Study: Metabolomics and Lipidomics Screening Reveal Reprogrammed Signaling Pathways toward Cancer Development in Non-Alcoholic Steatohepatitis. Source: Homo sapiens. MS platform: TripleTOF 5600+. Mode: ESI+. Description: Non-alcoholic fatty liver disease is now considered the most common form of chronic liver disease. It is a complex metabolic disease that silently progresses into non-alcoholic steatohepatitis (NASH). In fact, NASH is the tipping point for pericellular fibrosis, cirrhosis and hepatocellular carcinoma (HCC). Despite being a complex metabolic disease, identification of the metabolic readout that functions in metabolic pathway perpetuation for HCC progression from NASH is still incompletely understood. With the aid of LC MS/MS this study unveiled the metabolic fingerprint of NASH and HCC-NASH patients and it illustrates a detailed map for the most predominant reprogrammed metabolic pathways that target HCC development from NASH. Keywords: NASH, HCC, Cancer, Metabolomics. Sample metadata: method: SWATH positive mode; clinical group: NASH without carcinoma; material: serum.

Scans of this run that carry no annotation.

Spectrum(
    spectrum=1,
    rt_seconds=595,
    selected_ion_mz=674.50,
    peakList={
    657.3431: 999,
    498.2315: 961,
    663.4135: 867,
    480.2212: 817,
    359.2026: 663,
    499.2301: 419,
    671.3160: 393,
    664.4164: 336,
    481.2224: 270,
    655.3494: 244,
    658.3486: 216,
    659.3233: 206,
    520.2155: 183,
    656.2615: 183,
    327.2300: 168,
    652.4123: 157,
    177.0859: 152,
    659.4010: 151
}
)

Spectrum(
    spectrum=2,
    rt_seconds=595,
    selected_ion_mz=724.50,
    peakList={
    701.3734: 999,
    712.2192: 452,
    702.3720: 432,
    703.3624: 263,
    713.2359: 190,
    714.2269: 160,
    699.2812: 147,
    717.3622: 143,
    698.7892: 115,
    715.3452: 93,
    177.0886: 89,
    704.3708: 86,
    699.7847: 84,
    718.2614: 81,
    718.7723: 80,
    654.7631: 71,
    710.2782: 69,
    710.4510: 62
}
)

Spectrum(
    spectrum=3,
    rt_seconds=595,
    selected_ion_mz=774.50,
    peakList={
    760.4247: 999,
    759.3845: 951,
    766.4771: 903,
    758.2197: 860,
    761.3873: 847,
    752.4367: 841,
    770.4706: 835,
    768.4864: 798,
    765.9857: 744,
    768.8936: 728,
    751.9382: 719,
    754.4683: 706,
    761.2394: 706,
    761.4779: 693,
    765.4708: 642,
    771.4690: 591,
    769.0882: 590,
    772.4883: 574
}
)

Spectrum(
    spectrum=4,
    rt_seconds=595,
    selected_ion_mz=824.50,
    peakList={
    821.5250: 999,
    805.4240: 917,
    814.4963: 768,
    816.5099: 722,
    821.2814: 715,
    809.3342: 710,
    822.0252: 678,
    821.7774: 641,
    815.4894: 620,
    817.5120: 620,
    810.5023: 618,
    812.9017: 583,
    822.5145: 559,
    819.4869: 550,
    812.7193: 529,
    803.2687: 496,
    811.5006: 491,
    809.0003: 490
}
)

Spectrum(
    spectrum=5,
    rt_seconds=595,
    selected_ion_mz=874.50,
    peakList={
    860.5325: 999,
    858.5085: 895,
    859.5103: 842,
    872.5489: 781,
    870.0478: 575,
    872.8005: 561,
    863.4553: 508,
    849.7950: 494,
    860.3223: 490,
    860.9338: 451,
    861.5212: 438,
    860.7319: 430,
    863.0540: 422,
    854.5311: 419,
    859.2850: 413,
    857.5350: 404,
    865.5299: 400,
    849.5316: 388
}
)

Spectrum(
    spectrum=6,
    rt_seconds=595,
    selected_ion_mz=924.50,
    peakList={
    904.8149: 999,
    902.5378: 947,
    905.0677: 845,
    904.5590: 792,
    905.5576: 746,
    905.3325: 682,
    900.3279: 426,
    903.5447: 422,
    909.5577: 390,
    900.5612: 378,
    900.8249: 364,
    907.5148: 362,
    910.5599: 356,
    914.5580: 347,
    905.8284: 346,
    902.3440: 341,
    914.3105: 328,
    922.3357: 315
}
)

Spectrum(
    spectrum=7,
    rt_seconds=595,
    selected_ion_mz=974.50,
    peakList={
    967.4929: 999,
    968.4991: 385,
    960.6041: 327,
    960.3461: 282,
    969.5014: 216,
    951.5414: 194,
    960.8586: 192,
    961.1047: 141,
    952.3585: 131,
    947.5730: 130,
    964.5954: 127,
    962.3410: 126,
    955.8463: 126,
    972.3771: 124,
    947.3332: 123,
    965.0905: 121,
    965.8535: 116,
    958.5843: 116
}
)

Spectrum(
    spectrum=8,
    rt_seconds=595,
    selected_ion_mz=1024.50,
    peakList={
    1011.5263: 999,
    1012.5334: 516,
    1013.5185: 372,
    1013.3699: 116,
    1016.3972: 113,
    1016.1411: 104,
    1002.6007: 98,
    1019.3878: 96,
    1015.3851: 94,
    1005.1197: 92,
    1004.5996: 91,
    1007.1604: 87,
    1012.8706: 83,
    1020.1357: 81,
    1008.6260: 80,
    1015.5872: 78,
    1014.5430: 78,
    1021.5627: 76
}
)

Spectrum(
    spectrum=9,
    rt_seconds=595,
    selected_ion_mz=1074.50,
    peakList={
    1069.5859: 999,
    1053.4156: 568,
    1070.5842: 528,
    1054.4036: 424,
    1055.3232: 402,
    1052.6254: 380,
    1064.6653: 374,
    1053.6445: 351,
    1072.6248: 332,
    1056.8279: 331,
    1055.0809: 322,
    1054.5502: 309,
    1054.3497: 309,
    1059.5526: 294,
    1069.3560: 289,
    1057.8811: 280,
    1072.4178: 274,
    1059.8198: 273
}
)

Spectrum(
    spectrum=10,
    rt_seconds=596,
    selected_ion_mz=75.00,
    peakList={
    59.0497: 999,
    61.0378: 228,
    69.0428: 167,
    53.0007: 106,
    60.0446: 102,
    56.0488: 56,
    72.0809: 52,
    53.0367: 41
}
)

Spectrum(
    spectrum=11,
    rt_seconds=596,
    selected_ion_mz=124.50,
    peakList={
    118.0854: 999,
    58.0648: 737,
    59.0713: 233,
    59.0486: 176,
    108.0774: 161,
    65.0384: 147,
    72.0799: 138,
    70.0634: 105,
    120.0780: 98,
    109.0078: 93,
    73.0630: 85,
    69.0696: 68,
    121.0314: 66,
    84.0762: 60,
    55.0539: 55,
    67.0506: 54,
    91.0529: 50,
    119.0866: 47
}
)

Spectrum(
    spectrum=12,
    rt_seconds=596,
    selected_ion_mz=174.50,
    peakList={
    162.1125: 999,
    149.0235: 754,
    146.0585: 584,
    135.0431: 473,
    147.0698: 356,
    133.0629: 353,
    130.0671: 342,
    103.0410: 339,
    157.0947: 317,
    158.0957: 304,
    93.0668: 296,
    163.0377: 294,
    84.9596: 283,
    163.1159: 279,
    141.0773: 271,
    107.0786: 268,
    148.0737: 259,
    120.0834: 233
}
)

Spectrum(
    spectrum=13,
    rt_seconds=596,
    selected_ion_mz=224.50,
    peakList={
    205.1582: 999,
    149.0235: 986,
    165.0544: 460,
    73.0665: 448,
    159.0689: 371,
    93.0710: 342,
    207.1656: 314,
    173.0838: 272,
    121.0672: 257,
    91.0555: 251,
    219.1764: 251,
    222.1145: 236,
    161.0965: 234,
    131.1043: 233,
    220.1840: 223,
    199.1034: 222,
    217.1085: 216,
    129.0682: 205
}
)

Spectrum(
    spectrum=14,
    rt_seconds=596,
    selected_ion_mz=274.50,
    peakList={
    149.0249: 999,
    150.0274: 122,
    261.0699: 86,
    205.0898: 80,
    255.1158: 46
}
)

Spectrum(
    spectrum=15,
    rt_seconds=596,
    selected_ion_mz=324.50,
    peakList={
    255.1130: 999,
    301.1189: 880,
    302.1181: 334,
    256.1136: 261,
    227.1165: 223,
    283.1046: 198,
    240.0890: 123,
    257.1258: 120,
    317.1153: 116,
    227.0800: 94,
    211.0947: 88,
    303.1238: 86,
    133.0870: 82,
    321.1389: 78,
    210.0920: 76,
    241.0995: 71,
    112.8966: 71,
    194.1149: 70
}
)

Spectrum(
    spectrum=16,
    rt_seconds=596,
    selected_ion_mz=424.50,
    peakList={
    407.1982: 999,
    185.1182: 491,
    408.2042: 312,
    207.0326: 295,
    416.2511: 289,
    409.1959: 286,
    295.1000: 282,
    357.2066: 250,
    147.0612: 249,
    415.2499: 231,
    112.8958: 211,
    133.0827: 202,
    281.0530: 196,
    421.1982: 180,
    385.1538: 173,
    409.0605: 172,
    221.0849: 160,
    149.0222: 154
}
)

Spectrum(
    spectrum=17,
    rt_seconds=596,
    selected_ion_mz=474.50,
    peakList={
    341.0222: 999,
    429.0946: 914,
    445.1204: 751,
    341.2152: 598,
    468.2541: 575,
    221.0825: 560,
    430.0918: 519,
    147.0612: 504,
    455.7733: 432,
    459.1714: 339,
    343.0141: 334,
    446.1216: 329,
    342.0266: 328,
    207.0329: 324,
    462.1500: 320,
    431.0892: 296,
    467.2317: 279,
    281.0552: 276
}
)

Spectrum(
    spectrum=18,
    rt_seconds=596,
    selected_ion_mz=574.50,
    peakList={
    560.3178: 999,
    567.2802: 825,
    565.2624: 617,
    569.2853: 608,
    331.2263: 465,
    133.0870: 446,
    557.2055: 394,
    551.2628: 365,
    547.3411: 345,
    559.4690: 338,
    389.2294: 337,
    564.3616: 312,
    571.2639: 284,
    562.3383: 282,
    349.2454: 268,
    561.3036: 263,
    546.8473: 261,
    541.3033: 257
}
)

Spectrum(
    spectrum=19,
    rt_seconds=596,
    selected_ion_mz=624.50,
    peakList={
    610.1798: 999,
    355.0698: 714,
    611.1841: 697,
    619.3930: 432,
    612.1807: 371,
    620.3821: 349,
    620.2432: 290,
    617.4658: 271,
    166.0865: 263,
    613.3193: 256,
    619.4842: 254,
    613.1801: 209,
    221.0848: 204,
    603.3666: 197,
    620.7567: 192,
    357.0701: 182,
    611.3114: 181,
    356.0714: 178
}
)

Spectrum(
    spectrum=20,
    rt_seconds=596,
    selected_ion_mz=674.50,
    peakList={
    498.2375: 999,
    480.2276: 731,
    657.3505: 664,
    359.2059: 607,
    663.4193: 551,
    499.2309: 364,
    664.4205: 327,
    658.3506: 299,
    655.3177: 253,
    481.2292: 240,
    671.3251: 222,
    520.2200: 221,
    327.2330: 221,
    659.3281: 204,
    355.1337: 196,
    500.2365: 164,
    429.0902: 151,
    360.2095: 145
}
)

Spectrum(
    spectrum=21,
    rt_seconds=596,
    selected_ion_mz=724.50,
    peakList={
    701.3770: 999,
    712.2237: 621,
    702.3813: 345,
    713.2266: 249,
    703.3792: 237,
    714.2324: 189,
    707.4470: 139,
    718.2534: 135,
    699.2889: 130,
    177.0882: 126,
    715.3575: 115,
    698.7927: 110,
    699.7894: 107,
    717.3726: 100,
    708.4398: 100,
    371.1013: 92,
    704.3909: 90,
    718.7829: 89
}
)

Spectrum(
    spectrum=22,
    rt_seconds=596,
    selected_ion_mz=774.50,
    peakList={
    766.4426: 999,
    769.4880: 917,
    761.4017: 878,
    759.2324: 875,
    758.2153: 875,
    760.2334: 734,
    769.7117: 679,
    759.3839: 663,
    765.4534: 643,
    770.2246: 618,
    768.8873: 617,
    771.2872: 608,
    768.4842: 584,
    769.0856: 559,
    770.4713: 550,
    763.4244: 545,
    768.2835: 536,
    768.6916: 535
}
)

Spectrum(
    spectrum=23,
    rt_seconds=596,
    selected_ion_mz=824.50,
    peakList={
    821.5118: 999,
    821.7626: 828,
    817.0137: 655,
    821.2673: 584,
    805.4141: 578,
    813.3139: 573,
    816.4995: 555,
    809.3206: 535,
    807.5048: 516,
    815.4640: 510,
    817.2654: 493,
    807.2938: 481,
    814.4927: 447,
    813.5052: 446,
    808.8463: 437,
    817.5154: 431,
    810.4841: 428,
    824.4949: 414
}
)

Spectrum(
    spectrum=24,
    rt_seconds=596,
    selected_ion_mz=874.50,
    peakList={
    849.5331: 999,
    872.5381: 780,
    860.5235: 722,
    872.8018: 704,
    858.5071: 671,
    849.2816: 603,
    849.7928: 477,
    857.3264: 458,
    860.9431: 451,
    869.5391: 437,
    859.2991: 435,
    857.7269: 427,
    870.3067: 422,
    857.5228: 419,
    865.5474: 407,
    862.5328: 406,
    859.5229: 405,
    868.3041: 393
}
)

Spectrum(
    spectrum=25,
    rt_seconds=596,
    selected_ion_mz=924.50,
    peakList={
    902.5219: 999,
    904.5533: 743,
    905.3262: 714,
    907.4876: 633,
    900.3151: 525,
    900.5754: 503,
    914.5461: 462,
    918.5563: 419,
    903.5230: 416,
    913.5388: 388,
    905.0724: 387,
    904.8102: 379,
    908.3479: 364,
    901.7447: 364,
    910.5673: 351,
    905.5587: 327,
    904.3347: 313,
    908.5462: 312
}
)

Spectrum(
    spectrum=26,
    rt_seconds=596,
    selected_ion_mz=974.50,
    peakList={
    967.4911: 999,
    968.4883: 439,
    969.5095: 320,
    960.3474: 223,
    960.5976: 210,
    960.8661: 194,
    952.5215: 173,
    956.0912: 170,
    962.5757: 168,
    971.6089: 167,
    961.1111: 163,
    971.3698: 161,
    959.5916: 158,
    970.5289: 129,
    965.5830: 126,
    966.3673: 121,
    964.5842: 121,
    957.1429: 120
}
)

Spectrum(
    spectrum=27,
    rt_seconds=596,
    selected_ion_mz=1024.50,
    peakList={
    1011.5247: 999,
    1012.5177: 701,
    1013.5166: 479,
    1016.5980: 121,
    1013.0879: 114,
    1003.5952: 108,
    1015.5753: 97,
    1005.5960: 97,
    1015.3464: 95,
    1022.6537: 91,
    1017.6126: 91,
    1011.9037: 88,
    1018.6083: 84,
    1017.3949: 84,
    1007.5986: 84,
    1004.8440: 83,
    1002.3406: 83,
    1019.6339: 82
}
)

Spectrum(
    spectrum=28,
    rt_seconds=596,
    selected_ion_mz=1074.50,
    peakList={
    1053.3895: 999,
    1069.5776: 983,
    1055.0669: 831,
    1054.5721: 681,
    1060.3123: 672,
    1054.0742: 670,
    1070.5859: 665,
    1055.8671: 649,
    1055.6073: 602,
    1054.3220: 592,
    1055.3219: 580,
    1071.6521: 514,
    1059.5588: 488,
    1058.5760: 477,
    1036.6487: 463,
    1061.0680: 432,
    1058.8043: 431,
    1054.3927: 420
}
)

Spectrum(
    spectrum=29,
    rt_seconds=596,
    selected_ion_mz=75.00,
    peakList={
    59.0488: 999,
    69.0431: 341,
    61.0345: 158,
    53.0009: 132,
    51.0246: 130,
    58.0635: 109,
    60.0489: 79,
    65.0385: 65,
    63.9967: 65,
    53.0394: 44
}
)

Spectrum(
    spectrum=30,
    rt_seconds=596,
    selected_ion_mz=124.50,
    peakList={
    118.0849: 999,
    58.0639: 636,
    59.0709: 230,
    65.0375: 149,
    59.0485: 141,
    70.0641: 140,
    73.0632: 129,
    91.0529: 118,
    72.0797: 115,
    114.0629: 103,
    119.0881: 97,
    122.0899: 88,
    109.0681: 75,
    121.0320: 70,
    120.0791: 63,
    55.0529: 57,
    93.0356: 53,
    56.0483: 52
}
)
